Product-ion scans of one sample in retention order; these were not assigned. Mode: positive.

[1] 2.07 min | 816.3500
<peak_mz>80.9461 90.9761 361.0189 699.0500 700.0563 735.0199 749.0010 755.0145 764.9727 770.9913</peak_mz>
<RelativeIntensity>14 24 10 100 17 13 8 9 9 23</RelativeIntensity>

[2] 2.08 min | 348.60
<peak_mz>132.0020 149.9830 204.0233 207.0424 225.0531 269.0469 287.0537 291.0277 331.0482 337.0601</peak_mz>
<RelativeIntensity>13 15 21 18 19 35 20 13 14 100</RelativeIntensity>

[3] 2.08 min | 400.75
<peak_mz>354.9997 355.0050 361.0189 362.0199 362.0252 368.9902 375.0095 381.0171 396.9847 396.9931</peak_mz>
<RelativeIntensity>4 4 100 7 7 9 24 13 7 8</RelativeIntensity>

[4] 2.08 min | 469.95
<peak_mz>361.0216 375.0067 376.9912 376.9994 381.0117 390.9741 396.9903 452.9434 452.9494 458.9629</peak_mz>
<RelativeIntensity>100 17 33 26 15 60 84 17 13 31</RelativeIntensity>

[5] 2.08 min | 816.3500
<peak_mz>315.0815 361.0216 699.0500 700.0563 735.0199 735.0275 749.0126 755.0145 755.0222 770.9913</peak_mz>
<RelativeIntensity>10 11 100 16 19 19 10 20 19 49</RelativeIntensity>

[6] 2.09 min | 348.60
<peak_mz>149.9828 204.0230 207.0400 207.0441 225.0527 247.0365 269.0443 287.0533 291.0249 337.0596</peak_mz>
<RelativeIntensity>23 22 23 26 24 20 46 23 21 100</RelativeIntensity>

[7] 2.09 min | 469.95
<peak_mz>361.0210 376.9962 381.0111 390.9735 396.9897 418.9755 429.0034 429.0092 452.9457 458.9592</peak_mz>
<RelativeIntensity>100 27 10 37 55 9 21 21 12 28</RelativeIntensity>

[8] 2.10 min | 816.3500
<peak_mz>80.9473 90.9760 361.0210 699.0490 700.0552 735.0226 748.9999 749.0114 755.0134 770.9941</peak_mz>
<RelativeIntensity>14 20 13 100 14 16 9 9 12 31</RelativeIntensity>

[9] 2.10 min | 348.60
<peak_mz>164.9169 204.0230 207.0420 214.9150 225.0527 269.0419 269.0489 291.0273 337.0570 337.0622</peak_mz>
<RelativeIntensity>28 26 27 28 29 51 49 26 99 100</RelativeIntensity>

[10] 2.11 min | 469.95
<peak_mz>361.0184 362.0220 376.9934 376.9989 390.9735 396.9897 429.0063 442.9799 452.9427 458.9622</peak_mz>
<RelativeIntensity>100 9 18 16 28 49 23 9 9 29</RelativeIntensity>

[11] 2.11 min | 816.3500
<peak_mz>80.9473 90.9746 361.0210 699.0490 700.0515 735.0112 735.0188 755.0173 770.9863 770.9941</peak_mz>
<RelativeIntensity>20 24 12 100 16 12 15 11 25 26</RelativeIntensity>

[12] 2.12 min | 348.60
<peak_mz>90.9760 149.9829 164.9170 204.0251 214.9171 225.0529 247.0366 269.0444 291.0275 337.0572</peak_mz>
<RelativeIntensity>30 29 36 32 45 29 29 66 33 100</RelativeIntensity>

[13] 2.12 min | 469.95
<peak_mz>361.0186 376.9936 390.9709 396.9871 418.9758 429.0066 429.0124 442.9831 452.9400 458.9624</peak_mz>
<RelativeIntensity>100 17 28 47 7 25 17 8 9 25</RelativeIntensity>

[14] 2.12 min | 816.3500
<peak_mz>80.9461 90.9760 226.9502 361.0159 699.0457 700.0556 735.0192 749.0042 755.0176 770.9828</peak_mz>
<RelativeIntensity>29 37 14 12 100 18 16 11 11 23</RelativeIntensity>

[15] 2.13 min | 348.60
<peak_mz>90.9760 149.9811 164.9188 204.0211 204.0251 207.0442 214.9171 247.0388 269.0444 337.0572</peak_mz>
<RelativeIntensity>29 29 28 29 27 26 34 25 61 100</RelativeIntensity>

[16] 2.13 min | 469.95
<peak_mz>361.0186 362.0196 376.9936 381.0113 390.9737 396.9899 429.0037 442.9801 452.9430 458.9594</peak_mz>
<RelativeIntensity>100 8 16 9 30 50 25 10 9 28</RelativeIntensity>

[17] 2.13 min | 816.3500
<peak_mz>80.9461 90.9747 361.0159 699.0457 700.0519 700.0593 735.0230 755.0176 770.9789 770.9906</peak_mz>
<RelativeIntensity>19 27 12 100 16 15 16 11 21 27</RelativeIntensity>

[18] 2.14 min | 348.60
<peak_mz>90.9762 132.0004 149.9831 164.9191 204.0215 214.9154 225.0511 269.0448 291.0231 337.0577</peak_mz>
<RelativeIntensity>33 31 32 40 31 47 25 66 28 100</RelativeIntensity>

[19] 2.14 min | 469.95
<peak_mz>361.0191 376.9915 390.9688 390.9743 396.9905 418.9735 429.0073 442.9838 452.9407 458.9601</peak_mz>
<RelativeIntensity>100 17 22 24 50 9 20 8 9 25</RelativeIntensity>

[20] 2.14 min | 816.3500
<peak_mz>80.9462 90.9762 361.0191 699.0505 700.0530 735.0128 735.0203 755.0073 764.9731 770.9880</peak_mz>
<RelativeIntensity>20 28 13 100 18 15 15 11 12 28</RelativeIntensity>

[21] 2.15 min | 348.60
<peak_mz>90.9748 149.9814 164.9191 204.0235 207.0425 214.9175 269.0448 291.0231 291.0279 337.0603</peak_mz>
<RelativeIntensity>31 30 28 25 24 29 51 24 22 100</RelativeIntensity>

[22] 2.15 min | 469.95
<peak_mz>361.0191 362.0255 376.9915 390.9743 396.9905 403.0076 429.0043 442.9838 452.9407 458.9601</peak_mz>
<RelativeIntensity>100 9 17 29 48 9 25 10 10 27</RelativeIntensity>

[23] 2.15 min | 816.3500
<peak_mz>80.9474 90.9762 226.9506 699.0430 699.0542 700.0530 735.0165 735.0242 770.9918 770.9996</peak_mz>
<RelativeIntensity>26 34 15 95 100 21 18 15 31 28</RelativeIntensity>

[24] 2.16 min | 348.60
<peak_mz>90.9762 149.9832 164.9192 204.0196 204.0236 214.9135 225.0534 269.0427 291.0258 337.0580</peak_mz>
<RelativeIntensity>28 32 37 26 35 30 28 56 29 100</RelativeIntensity>

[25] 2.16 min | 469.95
<peak_mz>361.0194 376.9945 381.0094 381.0149 390.9746 396.9908 429.0076 442.9812 452.9440 458.9605</peak_mz>
<RelativeIntensity>100 17 8 8 30 45 23 9 9 24</RelativeIntensity>

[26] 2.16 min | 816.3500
<peak_mz>80.9462 90.9762 226.9486 361.0194 699.0510 700.0536 735.0133 735.0209 755.0156 770.9885</peak_mz>
<RelativeIntensity>22 30 11 13 100 18 14 15 11 27</RelativeIntensity>

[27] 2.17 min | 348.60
<peak_mz>90.9749 149.9832 164.9192 204.0216 207.0426 214.9156 269.0473 287.0518 337.0502 337.0605</peak_mz>
<RelativeIntensity>30 24 34 23 25 30 55 23 43 100</RelativeIntensity>

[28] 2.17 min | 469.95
<peak_mz>361.0194 362.0231 376.9945 381.0122 390.9718 396.9908 429.0076 442.9841 452.9440 458.9605</peak_mz>
<RelativeIntensity>100 8 17 8 26 47 24 8 9 22</RelativeIntensity>

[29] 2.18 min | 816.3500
<peak_mz>80.9462 90.9749 226.9507 361.0168 361.0221 699.0510 700.0573 735.0247 755.0117 770.9885</peak_mz>
<RelativeIntensity>27 33 16 14 15 100 17 17 13 30</RelativeIntensity>

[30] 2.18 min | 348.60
<peak_mz>90.9761 149.9813 164.9172 204.0213 207.0444 214.9173 225.0531 269.0469 291.0254 337.0575</peak_mz>
<RelativeIntensity>26 31 29 23 24 27 31 55 25 100</RelativeIntensity>

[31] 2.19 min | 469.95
<peak_mz>361.0216 376.9912 381.0116 390.9741 396.9903 403.0045 429.0041 442.9835 452.9404 458.9629</peak_mz>
<RelativeIntensity>100 19 9 32 52 8 28 10 9 26</RelativeIntensity>

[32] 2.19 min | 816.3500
<peak_mz>80.9461 90.9761 361.0189 699.0500 700.0526 735.0161 755.0107 764.9727 770.9758 770.9913</peak_mz>
<RelativeIntensity>17 26 14 100 16 15 11 11 16 31</RelativeIntensity>

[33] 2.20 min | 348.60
<peak_mz>132.0020 149.9865 164.9172 204.0213 207.0423 214.9153 269.0446 287.0561 291.0254 337.0601</peak_mz>
<RelativeIntensity>25 23 30 26 26 22 61 26 23 100</RelativeIntensity>

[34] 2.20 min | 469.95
<peak_mz>361.0189 376.9912 381.0116 390.9713 396.9903 429.0070 442.9776 442.9835 452.9404 458.9598</peak_mz>
<RelativeIntensity>100 20 10 30 50 24 10 8 9 25</RelativeIntensity>

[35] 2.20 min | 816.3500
<peak_mz>80.9461 90.9761 361.0162 699.0500 700.0563 735.0199 735.0275 755.0107 755.0222 770.9913</peak_mz>
<RelativeIntensity>23 32 12 100 19 18 17 13 12 35</RelativeIntensity>

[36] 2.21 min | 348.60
<peak_mz>132.0020 149.9813 164.9190 204.0254 207.0404 207.0444 247.0369 269.0447 287.0562 337.0602</peak_mz>
<RelativeIntensity>22 24 21 26 22 21 21 50 21 100</RelativeIntensity>

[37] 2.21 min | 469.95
<peak_mz>361.0190 362.0200 376.9941 381.0090 381.0145 390.9742 396.9904 429.0071 442.9807 458.9600</peak_mz>
<RelativeIntensity>100 9 18 9 9 26 55 24 9 24</RelativeIntensity>

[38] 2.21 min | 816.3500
<peak_mz>80.9462 90.9761 699.0502 700.0491 700.0565 735.0163 755.0109 755.0186 770.9877 770.9955</peak_mz>
<RelativeIntensity>19 25 100 15 17 19 13 13 33 34</RelativeIntensity>

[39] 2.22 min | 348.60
<peak_mz>90.9748 132.0020 149.9830 164.9190 204.0254 207.0404 214.9153 269.0447 291.0230 337.0576</peak_mz>
<RelativeIntensity>22 21 26 24 25 23 22 49 20 100</RelativeIntensity>

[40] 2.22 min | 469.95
<peak_mz>361.0217 376.9914 376.9968 381.0145 390.9742 396.9904 429.0013 429.0071 458.9570 458.9630</peak_mz>
<RelativeIntensity>100 16 16 9 26 55 17 24 22 23</RelativeIntensity>

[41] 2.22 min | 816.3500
<peak_mz>80.9474 90.9761 361.0217 699.0465 700.0528 735.0087 735.0201 735.0277 755.0147 770.9916</peak_mz>
<RelativeIntensity>21 23 13 100 16 14 18 17 15 36</RelativeIntensity>

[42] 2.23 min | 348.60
<peak_mz>132.0003 149.9796 164.9172 204.0213 204.0253 207.0423 269.0469 287.0561 291.0253 337.0626</peak_mz>
<RelativeIntensity>22 25 23 23 26 22 53 22 23 100</RelativeIntensity>

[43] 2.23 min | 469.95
<peak_mz>361.0189 376.9912 381.0116 390.9684 390.9740 396.9902 418.9761 429.0069 452.9464 458.9598</peak_mz>
<RelativeIntensity>100 20 9 21 24 51 8 20 8 23</RelativeIntensity>

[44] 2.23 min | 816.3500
<peak_mz>80.9461 90.9761 361.0189 699.0276 699.0462 700.0488 700.0562 735.0198 770.9835 770.9913</peak_mz>
<RelativeIntensity>19 24 14 15 100 15 17 19 31 42</RelativeIntensity>

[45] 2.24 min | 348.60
<peak_mz>90.9748 149.9813 204.0253 207.0443 214.9173 225.0509 269.0446 269.0492 287.0561 337.0626</peak_mz>
<RelativeIntensity>21 24 24 21 25 23 45 46 22 100</RelativeIntensity>

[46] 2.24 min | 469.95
<peak_mz>361.0189 376.9939 381.0143 390.9740 396.9902 418.9761 429.0040 429.0098 442.9835 458.9598</peak_mz>
<RelativeIntensity>100 19 9 25 48 9 20 19 8 22</RelativeIntensity>

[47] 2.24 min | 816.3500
<peak_mz>80.9461 90.9748 361.0189 699.0499 700.0488 700.0562 735.0198 755.0106 755.0183 770.9913</peak_mz>
<RelativeIntensity>16 20 12 100 15 15 23 16 16 43</RelativeIntensity>

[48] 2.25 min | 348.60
<peak_mz>132.0019 149.9830 164.9172 164.9208 204.0213 207.0423 225.0530 269.0469 291.0253 337.0600</peak_mz>
<RelativeIntensity>20 24 20 20 19 23 19 52 22 100</RelativeIntensity>

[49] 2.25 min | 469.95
<peak_mz>361.0189 376.9912 381.0089 381.0143 390.9740 396.9902 403.0073 429.0069 442.9835 458.9628</peak_mz>
<RelativeIntensity>100 19 10 10 28 58 10 25 9 25</RelativeIntensity>

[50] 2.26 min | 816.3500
<peak_mz>80.9461 90.9761 361.0215 699.0499 700.0525 735.0198 749.0048 755.0144 764.9687 770.9913</peak_mz>
<RelativeIntensity>17 20 12 100 17 21 11 16 11 42</RelativeIntensity>

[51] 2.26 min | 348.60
<peak_mz>149.9830 164.9172 204.0233 207.0423 214.9153 225.0551 269.0469 287.0537 291.0277 337.0600</peak_mz>
<RelativeIntensity>26 19 26 21 20 21 51 22 23 100</RelativeIntensity>

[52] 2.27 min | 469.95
<peak_mz>361.0189 376.9912 376.9966 390.9740 396.9902 403.0073 418.9790 429.0040 429.0098 458.9598</peak_mz>
<RelativeIntensity>100 19 20 26 62 9 9 21 21 24</RelativeIntensity>

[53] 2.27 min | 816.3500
<peak_mz>80.9474 90.9761 361.0189 699.0499 700.0525 735.0236 749.0048 755.0183 755.0298 770.9913</peak_mz>
<RelativeIntensity>14 18 12 100 15 22 13 15 11 38</RelativeIntensity>

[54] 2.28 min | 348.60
<peak_mz>132.0002 149.9812 164.9189 204.0212 207.0422 269.0421 269.0467 287.0535 291.0251 337.0598</peak_mz>
<RelativeIntensity>19 24 21 25 20 45 50 21 19 100</RelativeIntensity>

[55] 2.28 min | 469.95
<peak_mz>361.0186 376.9910 381.0141 390.9710 396.9900 403.0070 418.9787 429.0067 452.9431 458.9595</peak_mz>
<RelativeIntensity>100 19 10 25 62 8 9 25 8 23</RelativeIntensity>

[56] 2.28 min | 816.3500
<peak_mz>80.9461 90.9761 699.0495 700.0521 735.0155 735.0231 749.0081 755.0139 755.0217 770.9908</peak_mz>
<RelativeIntensity>19 19 100 16 20 23 11 16 18 46</RelativeIntensity>

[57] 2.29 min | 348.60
<peak_mz>149.9812 149.9846 164.9189 204.0232 207.0422 214.9151 225.0529 269.0467 291.0299 337.0598</peak_mz>
<RelativeIntensity>23 19 20 28 28 20 23 50 19 100</RelativeIntensity>

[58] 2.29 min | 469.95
<peak_mz>361.0213 376.9937 376.9991 381.0114 390.9738 396.9900 403.0070 418.9758 429.0067 458.9595</peak_mz>
<RelativeIntensity>100 24 16 11 28 60 11 10 22 24</RelativeIntensity>

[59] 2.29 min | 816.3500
<peak_mz>80.9473 90.9761 361.0186 699.0495 700.0557 735.0231 749.0043 755.0024 755.0178 770.9908</peak_mz>
<RelativeIntensity>21 23 14 100 14 21 11 11 17 40</RelativeIntensity>

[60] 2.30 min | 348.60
<peak_mz>132.0018 149.9812 204.0211 204.0252 207.0422 225.0529 269.0444 269.0490 291.0251 337.0598</peak_mz>
<RelativeIntensity>22 23 27 24 24 21 51 49 20 100</RelativeIntensity>

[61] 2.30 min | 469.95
<peak_mz>361.0186 362.0222 376.9937 381.0113 390.9737 396.9899 403.0070 418.9729 429.0066 458.9595</peak_mz>
<RelativeIntensity>100 8 19 9 29 62 9 8 20 24</RelativeIntensity>

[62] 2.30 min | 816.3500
<peak_mz>80.9461 90.9760 361.0186 699.0494 700.0446 700.0557 735.0231 749.0119 755.0216 770.9907</peak_mz>
<RelativeIntensity>15 17 14 100 12 16 22 11 17 44</RelativeIntensity>

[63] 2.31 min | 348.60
<peak_mz>149.9812 204.0211 207.0401 207.0442 225.0487 247.0345 269.0444 287.0535 291.0251 337.0598</peak_mz>
<RelativeIntensity>24 24 19 18 17 18 41 17 20 100</RelativeIntensity>

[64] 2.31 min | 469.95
<peak_mz>361.0186 376.9909 376.9964 381.0113 390.9709 396.9899 403.0070 418.9729 429.0066 458.9595</peak_mz>
<RelativeIntensity>100 20 19 9 27 59 8 10 26 22</RelativeIntensity>

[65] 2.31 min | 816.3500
<peak_mz>80.9461 90.9760 361.0186 699.0494 700.0446 700.0519 735.0192 749.0042 755.0177 770.9907</peak_mz>
<RelativeIntensity>16 18 11 100 14 16 21 12 19 45</RelativeIntensity>

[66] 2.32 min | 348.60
<peak_mz>132.0019 149.9830 204.0213 204.0253 207.0443 225.0530 269.0446 287.0561 291.0276 337.0600</peak_mz>
<RelativeIntensity>18 21 22 22 21 18 48 18 17 100</RelativeIntensity>

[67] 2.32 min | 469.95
<peak_mz>361.0188 376.9939 381.0115 390.9739 396.9902 403.0044 418.9760 429.0069 458.9567 458.9627</peak_mz>
<RelativeIntensity>100 18 9 27 57 10 9 24 25 22</RelativeIntensity>

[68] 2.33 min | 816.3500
<peak_mz>80.9461 90.9748 361.0161 699.0461 700.0524 735.0197 749.0085 755.0104 755.0182 770.9872</peak_mz>
<RelativeIntensity>15 14 13 100 18 23 11 16 18 52</RelativeIntensity>

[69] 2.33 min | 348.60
<peak_mz>132.0003 149.9812 204.0233 207.0443 225.0530 247.0368 269.0469 287.0561 291.0276 337.0574</peak_mz>
<RelativeIntensity>21 22 25 26 22 20 46 24 20 100</RelativeIntensity>

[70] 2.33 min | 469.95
<peak_mz>361.0188 376.9939 381.0115 390.9712 396.9902 403.0044 403.0100 418.9789 429.0069 458.9627</peak_mz>
<RelativeIntensity>100 21 12 31 60 11 10 10 20 21</RelativeIntensity>

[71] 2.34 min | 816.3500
<peak_mz>80.9474 90.9761 361.0188 699.0498 700.0561 735.0197 749.0123 755.0143 770.9872 770.9951</peak_mz>
<RelativeIntensity>13 12 12 100 17 24 11 19 45 48</RelativeIntensity>

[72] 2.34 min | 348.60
<peak_mz>132.0004 149.9830 204.0233 207.0424 225.0531 247.0325 269.0470 287.0514 291.0230 337.0627</peak_mz>
<RelativeIntensity>18 21 26 21 19 16 47 21 18 100</RelativeIntensity>

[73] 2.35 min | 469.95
<peak_mz>361.0189 376.9886 381.0117 390.9713 396.9903 403.0074 418.9704 418.9762 429.0041 458.9599</peak_mz>
<RelativeIntensity>100 22 10 27 67 11 9 10 19 24</RelativeIntensity>

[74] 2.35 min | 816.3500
<peak_mz>80.9461 90.9748 361.0189 699.0500 700.0489 735.0200 749.0049 749.0126 755.0184 770.9914</peak_mz>
<RelativeIntensity>12 12 12 100 15 23 10 11 19 51</RelativeIntensity>

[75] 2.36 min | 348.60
<peak_mz>132.0004 149.9830 204.0233 207.0403 225.0531 247.0369 269.0446 287.0538 291.0278 337.0575</peak_mz>
<RelativeIntensity>16 17 22 15 16 12 36 15 15 100</RelativeIntensity>

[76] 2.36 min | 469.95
<peak_mz>361.0189 376.9940 381.0089 381.0144 390.9741 396.9903 403.0045 418.9791 429.0070 458.9599</peak_mz>
<RelativeIntensity>100 26 10 10 27 69 10 11 20 21</RelativeIntensity>

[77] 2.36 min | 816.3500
<peak_mz>80.9474 90.9748 361.0189 699.0500 700.0563 735.0237 755.0068 755.0146 755.0223 770.9875</peak_mz>
<RelativeIntensity>13 11 11 100 17 23 17 19 18 57</RelativeIntensity>

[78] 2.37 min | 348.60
<peak_mz>132.0019 149.9795 149.9830 204.0233 207.0443 225.0530 269.0446 287.0537 291.0301 337.0600</peak_mz>
<RelativeIntensity>19 15 18 25 18 16 42 14 18 100</RelativeIntensity>

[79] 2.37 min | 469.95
<peak_mz>361.0188 376.9939 381.0143 390.9740 396.9902 403.0044 418.9789 429.0098 458.9568 458.9628</peak_mz>
<RelativeIntensity>100 22 10 28 60 11 10 18 19 18</RelativeIntensity>

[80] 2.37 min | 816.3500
<peak_mz>80.9474 90.9748 361.0188 699.0499 700.0524 735.0197 749.0009 749.0085 755.0143 770.9911</peak_mz>
<RelativeIntensity>13 11 12 100 18 27 11 11 20 57</RelativeIntensity>

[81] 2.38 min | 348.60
<peak_mz>132.0003 149.9830 204.0233 207.0423 225.0530 247.0390 269.0469 287.0537 291.0229 337.0600</peak_mz>
<RelativeIntensity>17 17 24 21 17 16 43 18 17 100</RelativeIntensity>

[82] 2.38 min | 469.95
<peak_mz>361.0188 376.9939 381.0088 381.0170 390.9740 396.9874 403.0073 418.9732 429.0069 458.9597</peak_mz>
<RelativeIntensity>100 25 10 9 31 68 11 10 22 19</RelativeIntensity>

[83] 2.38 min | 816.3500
<peak_mz>80.9474 90.9761 361.0188 699.0499 700.0524 735.0197 749.0009 749.0085 755.0182 770.9911</peak_mz>
<RelativeIntensity>10 9 10 100 17 26 11 10 19 55</RelativeIntensity>

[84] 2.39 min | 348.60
<peak_mz>132.0020 149.9813 204.0214 204.0254 207.0424 269.0447 287.0515 291.0255 331.0406 337.0576</peak_mz>
<RelativeIntensity>16 15 16 17 18 39 16 15 14 100</RelativeIntensity>

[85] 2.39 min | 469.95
<peak_mz>361.0190 376.9914 381.0117 390.9714 396.9876 403.0046 403.0131 418.9792 429.0071 458.9600</peak_mz>
<RelativeIntensity>100 22 11 28 66 12 9 9 15 20</RelativeIntensity>

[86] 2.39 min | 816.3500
<peak_mz>80.9462 315.0791 361.0190 699.0465 700.0528 735.0201 749.0051 755.0070 755.0186 770.9916</peak_mz>
<RelativeIntensity>11 12 11 100 15 25 10 14 18 56</RelativeIntensity>

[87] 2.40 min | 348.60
<peak_mz>132.0004 149.9813 204.0214 207.0424 225.0552 269.0447 279.0541 287.0515 291.0255 337.0602</peak_mz>
<RelativeIntensity>15 15 22 20 14 36 13 15 14 100</RelativeIntensity>

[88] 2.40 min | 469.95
<peak_mz>361.0190 376.9968 381.0117 390.9742 396.9904 418.9763 429.0013 429.0071 458.9540 458.9600</peak_mz>
<RelativeIntensity>100 24 12 27 69 12 12 17 17 20</RelativeIntensity>

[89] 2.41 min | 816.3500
<peak_mz>361.0190 699.0502 700.0491 700.0565 719.0497 727.0300 735.0201 749.0051 755.0148 770.9916</peak_mz>
<RelativeIntensity>9 100 14 14 9 9 24 11 19 63</RelativeIntensity>

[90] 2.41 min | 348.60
<peak_mz>132.0004 132.0036 149.9830 204.0234 207.0424 225.0552 269.0447 279.0541 291.0254 337.0602</peak_mz>
<RelativeIntensity>13 13 14 19 17 14 37 13 13 100</RelativeIntensity>

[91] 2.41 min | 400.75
<peak_mz>281.0134 354.9998 355.0051 361.0190 362.0226 368.9930 375.0068 376.0107 381.0199 396.9904</peak_mz>
<RelativeIntensity>2 4 5 100 8 5 25 2 12 9</RelativeIntensity>

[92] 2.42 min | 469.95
<peak_mz>361.0190 376.9913 390.9713 390.9769 396.9904 403.0046 403.0102 418.9762 429.0042 458.9599</peak_mz>
<RelativeIntensity>100 28 27 26 68 12 10 11 15 21</RelativeIntensity>

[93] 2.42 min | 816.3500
<peak_mz>361.0216 699.0502 700.0490 700.0564 719.0458 735.0200 749.0089 755.0108 755.0224 770.9915</peak_mz>
<RelativeIntensity>12 100 14 16 10 25 11 18 22 70</RelativeIntensity>

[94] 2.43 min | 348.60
<peak_mz>131.9987 149.9830 204.0214 207.0424 225.0531 269.0470 279.0564 287.0538 291.0278 337.0602</peak_mz>
<RelativeIntensity>12 11 20 15 14 36 14 13 12 100</RelativeIntensity>

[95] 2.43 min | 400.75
<peak_mz>355.0024 355.0077 361.0190 362.0253 368.9902 375.0068 376.0079 376.9995 381.0172 396.9904</peak_mz>
<RelativeIntensity>4 3 100 7 5 21 2 2 11 9</RelativeIntensity>

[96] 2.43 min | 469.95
<peak_mz>361.0190 376.9940 381.0145 390.9741 396.9875 403.0074 418.9762 429.0013 429.0100 458.9599</peak_mz>
<RelativeIntensity>100 25 12 31 69 13 11 13 11 20</RelativeIntensity>

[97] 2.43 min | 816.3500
<peak_mz>361.0190 699.0464 699.0538 700.0527 719.0421 735.0238 749.0089 755.0185 770.9915 772.0015</peak_mz>
<RelativeIntensity>11 100 92 16 9 27 10 21 64 8</RelativeIntensity>

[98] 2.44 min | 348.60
<peak_mz>132.0004 149.9830 204.0234 207.0424 225.0531 269.0447 279.0541 287.0538 291.0254 337.0601</peak_mz>
<RelativeIntensity>14 13 18 15 16 34 13 15 12 100</RelativeIntensity>

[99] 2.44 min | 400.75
<peak_mz>281.0110 355.0024 361.0190 362.0226 368.9902 375.0068 376.0107 376.9913 381.0172 396.9875</peak_mz>
<RelativeIntensity>2 5 100 9 5 24 2 3 12 10</RelativeIntensity>

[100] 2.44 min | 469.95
<peak_mz>361.0190 375.0095 376.9913 381.0117 390.9741 396.9903 403.0046 418.9762 429.0041 458.9569</peak_mz>
<RelativeIntensity>100 10 23 12 35 64 12 10 11 17</RelativeIntensity>

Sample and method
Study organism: Water
Method: in-house method, reversed-phase LC-HRMS
Material: drinking water passive sampler extract
Repository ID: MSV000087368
